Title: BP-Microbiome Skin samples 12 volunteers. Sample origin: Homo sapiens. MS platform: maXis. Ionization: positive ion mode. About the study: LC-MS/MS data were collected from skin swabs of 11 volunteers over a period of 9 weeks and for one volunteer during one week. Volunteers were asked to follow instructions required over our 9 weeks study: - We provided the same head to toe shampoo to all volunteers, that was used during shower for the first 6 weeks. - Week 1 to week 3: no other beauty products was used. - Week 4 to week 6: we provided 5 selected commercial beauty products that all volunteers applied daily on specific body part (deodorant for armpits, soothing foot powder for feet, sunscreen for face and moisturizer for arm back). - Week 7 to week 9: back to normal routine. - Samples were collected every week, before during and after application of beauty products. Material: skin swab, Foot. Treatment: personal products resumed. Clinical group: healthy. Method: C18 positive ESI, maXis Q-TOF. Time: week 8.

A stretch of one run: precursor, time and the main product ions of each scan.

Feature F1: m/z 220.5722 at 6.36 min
105.0337 ... 668; 105.1191 ... 154; 106.0360 ... 375; 117.0685 ... 375; 163.0777 ... 742;
164.0767 ... 330; 170.0323 ... 382; 197.0111 ... 639; 198.0121 ... 301; 200.0567 ... 514;
209.0633 ... 999; 209.1440 ... 316; 215.0276 ... 551

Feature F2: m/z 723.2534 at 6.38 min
97.0617 ... 508; 149.0569 ... 641; 175.8541 ... 558; 184.0754 ... 616; 341.1977 ... 466;
351.1364 ... 441; 365.1393 ... 641; 379.2199 ... 516; 381.1017 ... 999; 382.1123 ... 841;
656.3101 ... 441; 663.3285 ... 491; 664.4275 ... 516; 720.5741 ... 549

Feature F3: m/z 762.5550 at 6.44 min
163.0876 ... 413; 207.1305 ... 466; 284.2242 ... 518; 331.2076 ... 526; 371.1531 ... 421;
401.2165 ... 451; 415.2214 ... 436; 435.1790 ... 428; 560.4422 ... 451; 672.3163 ... 466;
684.4840 ... 428; 745.5220 ... 421; 759.4436 ... 661; 762.5550 ... 999

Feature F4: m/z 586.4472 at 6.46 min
89.0589 ... 566; 111.0793 ... 495; 171.0134 ... 521; 177.1093 ... 628; 178.1152 ... 716;
221.1383 ... 548; 243.2328 ... 530; 286.3192 ... 513; 387.2481 ... 911; 550.0197 ... 548;
567.3956 ... 530; 568.4047 ... 486; 570.1976 ... 725; 586.4529 ... 999

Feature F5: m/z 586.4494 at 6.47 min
85.1004 ... 683; 159.1186 ... 538; 199.2055 ... 512; 263.1925 ... 512; 279.2231 ... 606;
366.2556 ... 495; 371.2270 ... 598; 417.3873 ... 521; 443.0980 ... 546; 549.3765 ... 487;
569.4243 ... 589; 570.4398 ... 495; 584.2487 ... 521; 586.4484 ... 999

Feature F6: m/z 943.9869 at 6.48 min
95.0897 ... 345; 290.2007 ... 289; 291.1429 ... 299; 294.2104 ... 289; 313.1647 ... 345;
336.2554 ... 345; 347.1951 ... 294; 519.3354 ... 284; 538.9982 ... 461; 575.3168 ... 294;
662.2973 ... 289; 738.9341 ... 330; 841.3466 ... 294; 943.9935 ... 999

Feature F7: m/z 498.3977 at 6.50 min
85.1005 ... 542; 89.0590 ... 457; 109.0999 ... 528; 167.1466 ... 535; 177.1116 ... 542;
224.1730 ... 415; 227.1024 ... 500; 231.1073 ... 549; 241.1476 ... 457; 321.1730 ... 443;
359.1196 ... 443; 477.7501 ... 443; 481.3691 ... 999; 495.3549 ... 718

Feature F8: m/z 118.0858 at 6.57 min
102.9494 ... 187; 118.0869 ... 999

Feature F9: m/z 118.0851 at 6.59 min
90.1163 ... 55; 118.0858 ... 999

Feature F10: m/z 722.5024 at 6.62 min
177.0873 ... 696; 184.0739 ... 999; 188.1514 ... 666; 221.1177 ... 585; 247.2040 ... 605;
255.1440 ... 626; 280.9259 ... 636; 293.2055 ... 626; 297.1571 ... 626; 307.0840 ... 605;
342.2126 ... 596; 362.2341 ... 616; 535.3907 ... 666; 722.5034 ... 636

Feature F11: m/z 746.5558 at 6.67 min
89.0598 ... 492; 133.0854 ... 310; 177.1137 ... 383; 209.1589 ... 336; 226.9495 ... 331;
288.9219 ... 305; 295.2308 ... 336; 311.1872 ... 326; 336.1861 ... 316; 387.2403 ... 300;
473.2675 ... 300; 546.2034 ... 336; 654.4523 ... 310; 746.5543 ... 999

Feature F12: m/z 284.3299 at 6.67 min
97.0988 ... 405; 99.0795 ... 364; 107.0827 ... 371; 111.1275 ... 398; 135.1147 ... 344;
153.1252 ... 351; 160.0603 ... 432; 162.0812 ... 405; 192.1122 ... 432; 219.8218 ... 412;
240.8975 ... 364; 265.2444 ... 378; 266.2474 ... 358; 284.3320 ... 999

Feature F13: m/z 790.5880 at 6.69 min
173.0891 ... 402; 233.1182 ... 349; 318.2014 ... 331; 391.2644 ... 367; 477.2937 ... 307;
505.3239 ... 449; 565.1959 ... 372; 581.0912 ... 343; 736.8120 ... 355; 747.9644 ... 367;
788.5119 ... 325; 788.5924 ... 443; 788.8939 ... 313; 790.5814 ... 999

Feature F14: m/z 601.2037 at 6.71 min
89.0580 ... 166; 133.1176 ... 156; 169.9390 ... 172; 179.1940 ... 166; 219.1416 ... 169;
283.1762 ... 156; 307.1975 ... 204; 337.1054 ... 153; 381.0941 ... 239; 382.1095 ... 370;
585.3978 ... 188; 594.4400 ... 180; 596.3815 ... 164; 601.2025 ... 999

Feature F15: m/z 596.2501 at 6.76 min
105.0349 ... 317; 149.0609 ... 187; 157.1014 ... 149; 163.0759 ... 999; 182.0902 ... 168;
207.1277 ... 171; 210.1189 ... 179; 221.1159 ... 382; 315.2932 ... 160; 325.3009 ... 160;
337.0871 ... 176; 341.1046 ... 198; 369.1208 ... 297; 583.4561 ... 157

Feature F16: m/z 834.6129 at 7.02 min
87.0481 ... 223; 117.0878 ... 262; 137.0709 ... 202; 213.1156 ... 209; 326.2232 ... 202;
367.4362 ... 248; 375.2988 ... 283; 379.2472 ... 202; 427.2122 ... 202; 463.1851 ... 216;
650.8419 ... 234; 818.5741 ... 220; 831.5273 ... 205; 834.6118 ... 999

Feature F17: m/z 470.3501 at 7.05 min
89.0605 ... 420; 133.0893 ... 579; 177.1059 ... 639; 183.8220 ... 402; 273.2426 ... 396;
301.2595 ... 402; 318.2158 ... 426; 362.2144 ... 396; 370.7362 ... 695; 371.2299 ... 481;
373.2159 ... 536; 397.2532 ... 390; 461.8340 ... 652; 462.8376 ... 999

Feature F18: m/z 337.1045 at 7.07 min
141.1812 ... 343; 154.9808 ... 275; 199.0288 ... 488; 253.0020 ... 46; 271.2450 ... 297;
278.2336 ... 343; 290.2109 ... 328; 291.1905 ... 404; 319.0922 ... 389; 319.2698 ... 290;
321.2906 ... 420; 337.1050 ... 999

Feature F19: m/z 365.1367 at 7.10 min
163.1511 ... 624; 195.1219 ... 367; 216.9284 ... 500; 225.1533 ... 437; 243.2855 ... 367;
254.9726 ... 312; 266.1388 ... 359; 305.1988 ... 476; 307.1398 ... 297; 327.2076 ... 304;
347.3175 ... 297; 349.8376 ... 320; 363.2451 ... 398; 365.1338 ... 999

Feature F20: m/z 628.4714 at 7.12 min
121.0989 ... 550; 133.0901 ... 550; 141.1647 ... 605; 155.0773 ... 623; 217.1246 ... 541;
241.1599 ... 532; 245.0778 ... 632; 299.2649 ... 550; 311.1909 ... 522; 317.2093 ... 550;
395.3587 ... 999; 413.3758 ... 733; 423.2071 ... 596; 479.2806 ... 550

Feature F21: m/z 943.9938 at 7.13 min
99.0499 ... 425; 191.1080 ... 452; 213.1040 ... 338; 299.1619 ... 378; 327.2077 ... 331;
339.1416 ... 331; 406.0131 ... 668; 436.2746 ... 324; 467.1724 ... 391; 560.3671 ... 324;
600.3866 ... 391; 645.7802 ... 371; 685.4831 ... 439; 943.9875 ... 999

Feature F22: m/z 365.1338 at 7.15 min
98.9213 ... 211; 164.9206 ... 240; 178.0967 ... 194; 205.1213 ... 181; 226.9466 ... 135;
227.1263 ... 215; 229.1621 ... 312; 231.0559 ... 228; 243.9153 ... 198; 265.1765 ... 181;
337.9017 ... 139; 349.2318 ... 211; 363.2338 ... 219; 365.1361 ... 999

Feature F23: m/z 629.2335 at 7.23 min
84.0437 ... 321; 147.1167 ... 581; 164.0766 ... 550; 191.1436 ... 311; 214.1266 ... 357;
261.1088 ... 362; 310.8262 ... 306; 375.1352 ... 336; 387.0526 ... 306; 409.1282 ... 479;
507.1936 ... 321; 559.2897 ... 423; 627.2558 ... 321; 629.2338 ... 999

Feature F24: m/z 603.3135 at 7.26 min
89.0627 ... 143; 177.1081 ... 143; 197.1319 ... 232; 197.2323 ... 158; 213.1590 ... 148;
267.1223 ... 183; 311.2820 ... 170; 329.3001 ... 158; 339.7055 ... 148; 398.9023 ... 165;
447.3135 ... 141; 583.4370 ... 180; 601.3581 ... 200; 603.3176 ... 999

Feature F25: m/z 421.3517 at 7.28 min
89.0571 ... 472; 90.0617 ... 410; 149.1346 ... 418; 153.1228 ... 480; 239.1481 ... 403;
267.1028 ... 418; 271.2596 ... 457; 280.1335 ... 410; 311.2575 ... 418; 350.0904 ... 410;
376.0560 ... 457; 378.3346 ... 496; 405.3243 ... 689; 421.3528 ... 999

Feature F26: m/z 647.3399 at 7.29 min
137.0988 ... 164; 161.1299 ... 244; 163.1460 ... 185; 245.1307 ... 134; 283.2604 ... 136;
346.2476 ... 172; 367.2189 ... 151; 441.3382 ... 177; 527.3904 ... 234; 568.2627 ... 151;
571.9698 ... 159; 601.7872 ... 139; 645.4820 ... 151; 647.3417 ... 999

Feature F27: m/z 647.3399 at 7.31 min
89.0721 ... 402; 95.0839 ... 281; 125.0931 ... 291; 133.0809 ... 286; 177.1217 ... 301;
203.0765 ... 291; 205.1270 ... 442; 269.2123 ... 296; 311.2645 ... 341; 411.3217 ... 422;
528.4037 ... 286; 567.4534 ... 296; 645.4081 ... 341; 647.3386 ... 999

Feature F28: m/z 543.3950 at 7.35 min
89.0608 ... 572; 127.0753 ... 654; 133.0825 ... 572; 146.1131 ... 608; 190.0596 ... 581;
249.1309 ... 599; 327.7690 ... 599; 328.2622 ... 563; 329.3039 ... 654; 416.3201 ... 545;
534.8821 ... 999; 535.1472 ... 545; 540.4052 ... 890; 543.3869 ... 536

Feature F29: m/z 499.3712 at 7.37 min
102.0688 ... 390; 133.0849 ... 999; 164.1124 ... 390; 177.1126 ... 558; 298.1692 ... 396;
309.1955 ... 538; 329.3185 ... 380; 384.3007 ... 401; 384.7295 ... 401; 490.8570 ... 740;
491.3590 ... 624; 491.8602 ... 553; 497.3592 ... 593; 499.3673 ... 649

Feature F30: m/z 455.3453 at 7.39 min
89.0621 ... 720; 117.0928 ... 389; 133.0876 ... 999; 177.1108 ... 452; 199.1273 ... 342;
221.1424 ... 511; 243.1532 ... 378; 252.1681 ... 547; 340.2075 ... 641; 340.7154 ... 696;
351.1981 ... 684; 446.8271 ... 621; 447.3356 ... 881; 449.8128 ... 425

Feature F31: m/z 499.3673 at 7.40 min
95.0840 ... 678; 108.9319 ... 999; 113.0555 ... 785; 128.1511 ... 702; 142.1656 ... 737;
151.1076 ... 678; 208.1419 ... 690; 216.1358 ... 797; 221.1343 ... 749; 230.1655 ... 821;
235.2052 ... 714; 352.2663 ... 856; 467.2844 ... 797; 497.3618 ... 702

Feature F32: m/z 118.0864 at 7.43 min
97.7995 ... 261; 113.4277 ... 27; 113.8834 ... 225; 118.0856 ... 999

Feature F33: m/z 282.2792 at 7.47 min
95.1053 ... 214; 100.0779 ... 165; 107.0828 ... 206; 111.0983 ... 159; 114.0921 ... 346;
121.0997 ... 296; 135.1229 ... 137; 157.1389 ... 200; 181.1581 ... 222; 235.0498 ... 140;
241.2774 ... 143; 247.2413 ... 209; 265.2541 ... 145; 282.2818 ... 999

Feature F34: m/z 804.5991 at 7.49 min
117.0933 ... 317; 121.0990 ... 339; 177.1130 ... 261; 181.1634 ... 274; 213.1127 ... 236;
295.2243 ... 266; 297.1984 ... 257; 320.6638 ... 249; 337.2808 ... 296; 381.1543 ... 257;
481.3852 ... 232; 787.6944 ... 326; 801.4694 ... 236; 804.5984 ... 999

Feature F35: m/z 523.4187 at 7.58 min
88.9877 ... 599; 127.1471 ... 620; 135.1206 ... 579; 139.1455 ... 599; 141.1624 ... 999;
177.1094 ... 925; 183.1058 ... 683; 193.1996 ... 736; 221.1371 ... 610; 247.0207 ... 620;
285.2768 ... 652; 305.2546 ... 641; 327.2042 ... 662; 521.3420 ... 641

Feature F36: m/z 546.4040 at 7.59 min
129.1590 ... 134; 133.0879 ... 153; 136.0859 ... 136; 222.1715 ... 117; 234.0877 ... 127;
277.2167 ... 125; 377.2253 ... 136; 413.3189 ... 104; 418.3793 ... 127; 426.8468 ... 98;
478.3240 ... 129; 490.2978 ... 123; 527.4722 ... 115; 546.4072 ... 999

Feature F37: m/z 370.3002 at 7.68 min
210.1340 ... 333; 232.0784 ... 199; 237.0777 ... 363; 237.2093 ... 209; 263.1668 ... 238;
303.2883 ... 224; 315.1486 ... 154; 321.1872 ... 233; 348.2443 ... 80; 359.8432 ... 159;
370.2991 ... 999

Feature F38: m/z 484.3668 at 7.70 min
93.0672 ... 367; 94.0748 ... 360; 133.0910 ... 468; 177.1151 ... 411; 209.2331 ... 417;
232.1330 ... 367; 245.1340 ... 379; 265.1734 ... 398; 296.1918 ... 443; 370.7408 ... 771;
371.2262 ... 398; 475.8494 ... 999; 478.3301 ... 525; 482.3763 ... 449

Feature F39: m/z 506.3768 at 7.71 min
89.0612 ... 806; 133.0863 ... 789; 184.8951 ... 621; 199.1271 ... 999; 213.1086 ... 655;
265.1670 ... 680; 291.1940 ... 797; 340.7068 ... 705; 371.2530 ... 655; 383.2608 ... 646;
392.7683 ... 629; 393.2531 ... 697; 497.8649 ... 864; 504.3294 ... 663

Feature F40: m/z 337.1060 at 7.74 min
120.0468 ... 109; 203.0114 ... 236; 216.1094 ... 709; 218.9270 ... 726; 300.7974 ... 418;
320.2867 ... 854; 321.1660 ... 490; 335.1994 ... 999; 335.2444 ... 618; 335.2546 ... 726

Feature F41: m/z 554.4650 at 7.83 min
93.0710 ... 568; 123.0825 ... 568; 140.0717 ... 656; 165.0944 ... 578; 201.1238 ... 637;
206.9162 ... 646; 239.1565 ... 539; 249.1687 ... 940; 260.0577 ... 744; 282.9356 ... 558;
537.4397 ... 999; 551.2099 ... 558; 552.4077 ... 646; 554.4728 ... 999

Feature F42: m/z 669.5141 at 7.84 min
97.0657 ... 395; 102.0640 ... 500; 111.1192 ... 388; 125.1355 ... 418; 127.1157 ... 470;
141.1695 ... 395; 199.1271 ... 432; 266.0125 ... 567; 284.2948 ... 395; 311.2683 ... 455;
569.3110 ... 403; 667.4443 ... 500; 667.4810 ... 999; 669.5230 ... 634

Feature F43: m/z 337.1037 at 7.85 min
89.0571 ... 338; 95.0840 ... 379; 199.1663 ... 338; 213.1940 ... 400; 223.1295 ... 186;
294.2993 ... 379; 319.2805 ... 207; 320.2865 ... 303; 321.3197 ... 365; 331.2077 ... 248;
337.1052 ... 999

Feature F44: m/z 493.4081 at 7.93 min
89.0643 ... 460; 95.0917 ... 460; 99.1171 ... 425; 133.0950 ... 489; 153.0220 ... 425;
161.0630 ... 460; 195.1302 ... 432; 283.1762 ... 737; 393.2686 ... 482; 419.2781 ... 439;
451.3759 ... 460; 465.8328 ... 432; 490.1302 ... 460; 493.4020 ... 999

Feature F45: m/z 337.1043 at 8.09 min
123.0780 ... 117; 140.0708 ... 245; 172.0993 ... 155; 214.1412 ... 183; 255.2457 ... 162;
265.2477 ... 121; 296.8728 ... 138; 318.3078 ... 165; 319.2839 ... 169; 320.2864 ... 179;
321.3205 ... 158; 335.1956 ... 207; 335.3120 ... 138; 337.1070 ... 999

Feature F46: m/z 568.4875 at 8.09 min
111.0793 ... 561; 124.0857 ... 543; 125.1420 ... 570; 133.0855 ... 500; 151.1563 ... 508;
201.0842 ... 464; 210.0245 ... 526; 249.1465 ... 552; 262.2002 ... 622; 370.3646 ... 535;
405.2522 ... 473; 497.3699 ... 491; 550.5002 ... 482; 568.4872 ... 999

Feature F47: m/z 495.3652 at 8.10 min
89.0589 ... 132; 111.0835 ... 132; 117.0985 ... 119; 134.0896 ... 148; 166.9256 ... 144;
207.1020 ... 121; 450.3755 ... 130; 451.3633 ... 125; 455.3589 ... 138; 456.2417 ... 119;
457.3762 ... 157; 479.3354 ... 188; 493.3509 ... 134; 495.3664 ... 999

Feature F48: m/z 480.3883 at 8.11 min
107.0848 ... 464; 125.0929 ... 544; 177.1085 ... 562; 280.2567 ... 473; 289.1688 ... 553;
349.7298 ... 473; 407.3440 ... 473; 417.3306 ... 500; 434.3542 ... 785; 435.3517 ... 705;
436.3811 ... 482; 462.3596 ... 518; 463.3975 ... 669; 480.3893 ... 999

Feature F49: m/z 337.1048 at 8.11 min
137.1268 ... 231; 179.1914 ... 176; 180.9253 ... 151; 191.1794 ... 261; 213.0111 ... 356;
241.2217 ... 161; 268.2640 ... 171; 292.9503 ... 115; 320.2865 ... 110; 335.2247 ... 191;
337.1066 ... 999

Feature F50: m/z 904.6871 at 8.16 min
117.1135 ... 295; 131.0863 ... 235; 173.1439 ... 265; 173.1648 ... 243; 209.1150 ... 239;
279.2357 ... 230; 287.1539 ... 278; 294.2240 ... 235; 424.7582 ... 252; 501.3098 ... 230;
867.5584 ... 269; 887.1958 ... 291; 902.5861 ... 530; 904.6912 ... 999

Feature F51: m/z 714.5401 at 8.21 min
109.0604 ... 451; 123.0824 ... 637; 177.1455 ... 495; 210.0879 ... 460; 221.1413 ... 495;
226.9615 ... 451; 229.1380 ... 442; 309.2743 ... 628; 327.2363 ... 460; 365.2369 ... 477;
455.2655 ... 460; 464.8077 ... 575; 547.2493 ... 530; 714.5362 ... 999

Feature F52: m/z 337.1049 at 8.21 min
89.0570 ... 350; 115.9612 ... 233; 149.1248 ... 179; 157.9947 ... 229; 159.9874 ... 202;
171.0967 ... 175; 224.8789 ... 215; 225.1115 ... 242; 226.0789 ... 237; 308.9225 ... 202;
312.1032 ... 220; 319.2839 ... 246; 335.1810 ... 246; 337.1035 ... 999

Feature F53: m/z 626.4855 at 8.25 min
82.9448 ... 215; 133.0901 ... 227; 149.0545 ... 235; 157.1015 ... 310; 165.0917 ... 215;
205.1042 ... 215; 211.2426 ... 231; 265.1668 ... 248; 283.1695 ... 227; 284.8237 ... 301;
299.2921 ... 227; 425.3570 ... 293; 494.2229 ... 239; 626.4819 ... 999

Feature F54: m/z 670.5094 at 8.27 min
97.1087 ... 542; 152.0792 ... 481; 158.1297 ... 524; 209.1238 ... 378; 216.1210 ... 475;
302.1952 ... 469; 363.2224 ... 390; 417.1884 ... 378; 443.2405 ... 408; 576.4811 ... 408;
660.4316 ... 396; 667.9679 ... 378; 668.5267 ... 378; 670.5111 ... 999

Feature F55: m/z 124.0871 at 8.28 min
117.0233 ... 122; 124.0867 ... 999

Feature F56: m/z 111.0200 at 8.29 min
92.9483 ... 802; 100.0793 ... 422; 107.0119 ... 999; 111.0165 ... 788

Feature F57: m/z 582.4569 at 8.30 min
113.1357 ... 462; 147.1192 ... 446; 156.1039 ... 520; 184.8854 ... 454; 191.1142 ... 487;
195.1191 ... 446; 221.1326 ... 520; 227.2402 ... 454; 235.2691 ... 512; 327.1933 ... 528;
346.7990 ... 512; 473.2850 ... 471; 565.4679 ... 553; 582.4636 ... 999

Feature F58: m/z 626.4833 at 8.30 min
121.1011 ... 229; 131.0841 ... 218; 133.0865 ... 218; 165.1326 ... 218; 208.8910 ... 196;
228.1161 ... 222; 269.8651 ... 240; 315.2933 ... 252; 439.0526 ... 204; 593.4432 ... 240;
623.3366 ... 200; 623.4111 ... 200; 624.4290 ... 218; 626.4883 ... 999

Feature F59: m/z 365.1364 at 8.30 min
101.0582 ... 171; 123.1199 ... 192; 149.0205 ... 241; 158.9600 ... 457; 191.0585 ... 188;
242.2633 ... 179; 253.8660 ... 228; 263.0024 ... 241; 319.2840 ... 220; 334.3118 ... 253;
347.2693 ... 175; 347.3212 ... 179; 348.2814 ... 159; 365.1358 ... 999

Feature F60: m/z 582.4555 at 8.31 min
97.1067 ... 615; 99.1171 ... 512; 133.0924 ... 538; 149.0982 ... 529; 167.1363 ... 487;
183.1004 ... 470; 239.2160 ... 504; 244.8601 ... 529; 275.1617 ... 512; 327.1933 ... 623;
384.2849 ... 452; 446.3221 ... 452; 577.0159 ... 521; 582.4500 ... 999

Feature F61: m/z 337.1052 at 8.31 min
80.9473 ... 314; 109.0750 ... 479; 142.9512 ... 413; 157.0143 ... 355; 203.1898 ... 330;
320.2687 ... 305; 320.3328 ... 471; 321.8681 ... 520; 337.1017 ... 999

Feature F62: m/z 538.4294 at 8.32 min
133.0865 ... 371; 167.0258 ... 365; 177.1099 ... 346; 187.1602 ... 621; 239.1545 ... 320;
259.9550 ... 340; 297.7984 ... 320; 299.2925 ... 333; 313.2669 ... 340; 473.2981 ... 391;
493.6957 ... 320; 523.4255 ... 359; 536.3749 ... 365; 538.4371 ... 999

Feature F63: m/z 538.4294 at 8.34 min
97.0950 ... 243; 117.0921 ... 243; 133.0843 ... 466; 177.1102 ... 309; 184.8890 ... 233;
205.1242 ... 328; 211.1294 ... 243; 227.9300 ... 323; 271.2745 ... 323; 301.2146 ... 352;
312.8378 ... 338; 493.4178 ... 247; 523.4365 ... 281; 538.4293 ... 999

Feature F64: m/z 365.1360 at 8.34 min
85.1005 ... 455; 89.0639 ... 503; 90.9752 ... 306; 115.0809 ... 455; 149.0257 ... 326;
151.1393 ... 306; 158.9583 ... 292; 175.9569 ... 340; 179.0915 ... 394; 206.8904 ... 136;
252.8756 ... 517; 294.9681 ... 88; 329.3760 ... 41; 365.1336 ... 999

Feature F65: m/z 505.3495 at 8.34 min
89.0552 ... 155; 167.1851 ... 110; 204.9107 ... 113; 213.1127 ... 129; 241.1168 ... 191;
272.8845 ... 102; 365.1301 ... 129; 365.2142 ... 144; 368.7940 ... 129; 383.2529 ... 105;
390.0937 ... 136; 502.3856 ... 144; 503.3331 ... 105; 505.3495 ... 999

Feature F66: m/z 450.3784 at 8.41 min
113.0596 ... 393; 127.1560 ... 516; 133.0870 ... 843; 158.9633 ... 426; 195.1247 ... 442;
222.1393 ... 434; 243.9402 ... 442; 265.2025 ... 385; 394.3496 ... 434; 405.3585 ... 999;
406.3496 ... 434; 414.3349 ... 467; 435.3367 ... 401; 450.3719 ... 778

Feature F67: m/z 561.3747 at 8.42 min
111.1150 ... 178; 165.1249 ... 155; 219.0534 ... 165; 249.1058 ... 212; 258.2239 ... 182;
263.1675 ... 175; 278.2137 ... 155; 313.2775 ... 151; 364.9445 ... 205; 459.3127 ... 161;
507.2610 ... 158; 523.2936 ... 161; 558.4072 ... 168; 561.3768 ... 999

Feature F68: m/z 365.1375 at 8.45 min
85.1004 ... 124; 90.9771 ... 133; 151.0976 ... 178; 245.1026 ... 127; 277.2330 ... 18;
298.8867 ... 139; 349.2130 ... 154; 349.2799 ... 72; 349.3505 ... 178; 350.2763 ... 169;
363.3358 ... 69; 365.1346 ... 999

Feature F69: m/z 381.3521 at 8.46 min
95.0839 ... 274; 101.0601 ... 263; 115.0723 ... 419; 133.1084 ... 317; 159.1186 ... 290;
160.0000 ... 306; 162.9073 ... 370; 213.1677 ... 403; 230.0808 ... 295; 299.2683 ... 344;
337.3535 ... 317; 363.3258 ... 419; 377.2172 ... 301; 381.3515 ... 999

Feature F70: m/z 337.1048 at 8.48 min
83.0824 ... 273; 172.1200 ... 296; 268.8795 ... 251; 287.2044 ... 179; 297.2391 ... 162;
317.9353 ... 268; 319.2845 ... 268; 335.2317 ... 312; 337.1054 ... 999

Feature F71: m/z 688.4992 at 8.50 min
135.0857 ... 331; 164.1122 ... 380; 167.1078 ... 351; 227.1247 ... 911; 397.2229 ... 999;
415.2301 ... 624; 465.3690 ... 419; 483.3632 ... 526; 484.3716 ... 439; 533.3729 ... 366;
651.4498 ... 331; 653.4600 ... 341; 654.4542 ... 390; 685.5865 ... 341

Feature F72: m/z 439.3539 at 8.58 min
121.0967 ... 329; 133.1011 ... 342; 177.1614 ... 363; 191.1848 ... 308; 195.1255 ... 370;
227.2041 ... 335; 235.1653 ... 294; 239.1789 ... 335; 252.8755 ... 315; 270.2309 ... 438;
287.2484 ... 294; 373.2278 ... 308; 373.2663 ... 431; 439.3578 ... 999

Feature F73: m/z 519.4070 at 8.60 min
115.1128 ... 513; 133.0877 ... 596; 137.1337 ... 550; 149.1345 ... 550; 187.1357 ... 999;
227.1951 ... 623; 231.1967 ... 898; 243.1561 ... 532; 261.2011 ... 715; 289.2296 ... 550;
313.2658 ... 889; 315.2742 ... 559; 381.3365 ... 541; 422.7246 ... 522

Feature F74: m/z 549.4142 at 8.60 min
106.0504 ... 865; 133.0889 ... 969; 235.1379 ... 910; 240.9037 ... 775; 284.8243 ... 865;
293.2020 ... 805; 297.0748 ... 879; 364.3255 ... 999; 382.3037 ... 865; 388.8420 ... 790;
529.4916 ... 969; 539.9217 ... 850; 543.3870 ... 924; 547.4080 ... 895

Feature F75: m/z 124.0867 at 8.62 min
123.0923 ... 222; 124.0346 ... 187; 124.0868 ... 999; 124.1124 ... 253

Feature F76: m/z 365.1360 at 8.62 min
139.1104 ... 328; 151.1004 ... 410; 158.9583 ... 393; 167.0876 ... 336; 185.8897 ... 295;
227.0935 ... 328; 240.1486 ... 385; 282.1737 ... 467; 294.9341 ... 450; 322.2429 ... 524;
346.1739 ... 434; 362.6924 ... 524; 363.3249 ... 540; 365.1351 ... 999

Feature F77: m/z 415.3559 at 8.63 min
141.0916 ... 494; 148.9332 ... 373; 151.1540 ... 368; 191.1438 ... 344; 197.1320 ... 402;
255.2236 ... 299; 271.1993 ... 339; 311.1490 ... 299; 385.2053 ... 362; 395.3729 ... 454;
396.4448 ... 316; 397.3574 ... 339; 413.2628 ... 494; 415.3521 ... 999

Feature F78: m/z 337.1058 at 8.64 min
109.0992 ... 276; 135.1253 ... 341; 151.1541 ... 288; 199.0963 ... 359; 223.2039 ... 405;
226.2137 ... 347; 237.2494 ... 300; 252.1303 ... 323; 267.8802 ... 282; 287.8826 ... 317;
303.2955 ... 353; 319.2843 ... 311; 321.3159 ... 488; 337.1063 ... 999

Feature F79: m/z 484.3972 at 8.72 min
83.0517 ... 266; 99.0429 ... 279; 109.0335 ... 266; 113.0602 ... 654; 133.0992 ... 262;
193.1277 ... 284; 211.1320 ... 999; 211.1640 ... 253; 221.1532 ... 236; 248.0808 ... 227;
254.1448 ... 262; 283.2665 ... 240; 458.8355 ... 327; 469.3835 ... 445

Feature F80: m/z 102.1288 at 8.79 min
102.1313 ... 999

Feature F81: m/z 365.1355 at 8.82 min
151.0976 ... 165; 161.0174 ... 241; 184.8930 ... 219; 191.1133 ... 334; 217.0834 ... 210;
226.9494 ... 147; 242.8421 ... 263; 263.1795 ... 170; 283.9693 ... 156; 298.9793 ... 120;
320.8699 ... 245; 347.2710 ... 187; 363.2107 ... 187; 365.1366 ... 999

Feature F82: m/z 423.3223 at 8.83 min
123.1220 ... 475; 156.9892 ... 459; 184.8934 ... 475; 191.0034 ... 532; 223.1094 ... 483;
240.9159 ... 434; 285.8080 ... 401; 311.8327 ... 393; 325.1609 ... 426; 332.8410 ... 483;
351.2963 ... 516; 354.0702 ... 516; 377.3329 ... 450; 423.3243 ... 999

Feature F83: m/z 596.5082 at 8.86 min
95.0508 ... 851; 133.0826 ... 810; 167.0872 ... 851; 177.1122 ... 729; 197.0897 ... 864;
269.2445 ... 743; 296.3109 ... 891; 298.2715 ... 999; 360.8766 ... 743; 413.1010 ... 770;
480.6693 ... 797; 505.1938 ... 770; 518.9905 ... 972; 579.4596 ... 770

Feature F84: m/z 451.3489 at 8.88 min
80.9491 ... 335; 91.9905 ... 310; 105.0680 ... 322; 111.0415 ... 386; 159.1161 ... 405;
179.1085 ... 999; 180.1078 ... 310; 197.2267 ... 291; 251.2594 ... 487; 337.0322 ... 297;
406.3533 ... 310; 418.3909 ... 354; 437.3836 ... 348; 449.8354 ... 316

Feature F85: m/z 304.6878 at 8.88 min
85.1022 ... 413; 111.1212 ... 393; 113.0584 ... 999; 141.9806 ... 379; 142.9867 ... 331;
143.9845 ... 358; 158.0821 ... 413; 162.9073 ... 482; 173.0916 ... 324; 182.9200 ... 358;
205.1923 ... 317; 235.8925 ... 372; 293.1729 ... 875; 293.6821 ... 469

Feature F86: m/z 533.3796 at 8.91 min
90.9752 ... 200; 117.0899 ... 158; 118.9819 ... 158; 151.1466 ... 185; 162.0687 ... 158;
184.8894 ... 188; 196.8641 ... 167; 226.9575 ... 188; 234.2244 ... 215; 277.8988 ... 185;
404.7603 ... 170; 466.3607 ... 164; 531.3875 ... 188; 533.3795 ... 999

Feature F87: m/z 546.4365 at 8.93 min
109.0979 ... 297; 147.1145 ... 291; 158.9684 ... 510; 159.9650 ... 270; 199.1272 ... 302;
209.8922 ... 323; 262.1296 ... 297; 273.1711 ... 806; 273.2263 ... 312; 274.1965 ... 349;
313.2788 ... 999; 511.4039 ... 656; 512.3978 ... 302; 513.4183 ... 343

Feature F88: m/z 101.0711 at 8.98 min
96.6976 ... 999

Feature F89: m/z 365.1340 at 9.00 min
184.8934 ... 322; 206.9102 ... 259; 208.8362 ... 211; 218.9238 ... 338; 219.0797 ... 95;
226.9538 ... 439; 252.8831 ... 254; 270.8847 ... 74; 296.0956 ... 312; 320.8629 ... 243;
331.2545 ... 233; 347.3123 ... 280; 361.3945 ... 201; 365.1357 ... 999

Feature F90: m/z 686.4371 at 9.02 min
121.0967 ... 206; 133.0855 ... 213; 167.1029 ... 231; 200.9546 ... 195; 267.2248 ... 231;
268.1664 ... 213; 268.8243 ... 191; 357.2835 ... 198; 370.3149 ... 209; 465.2366 ... 228;
554.3457 ... 209; 568.8364 ... 272; 668.8211 ... 202; 686.4360 ... 999

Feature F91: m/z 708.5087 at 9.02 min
237.2277 ... 319; 327.0836 ... 391; 362.2720 ... 425; 383.1449 ... 704; 439.2005 ... 825;
440.2067 ... 565; 495.2683 ... 512; 551.3287 ... 507; 607.3961 ... 830; 663.4496 ... 396;
664.4592 ... 603; 705.4825 ... 328; 706.5814 ... 386; 708.5082 ... 999
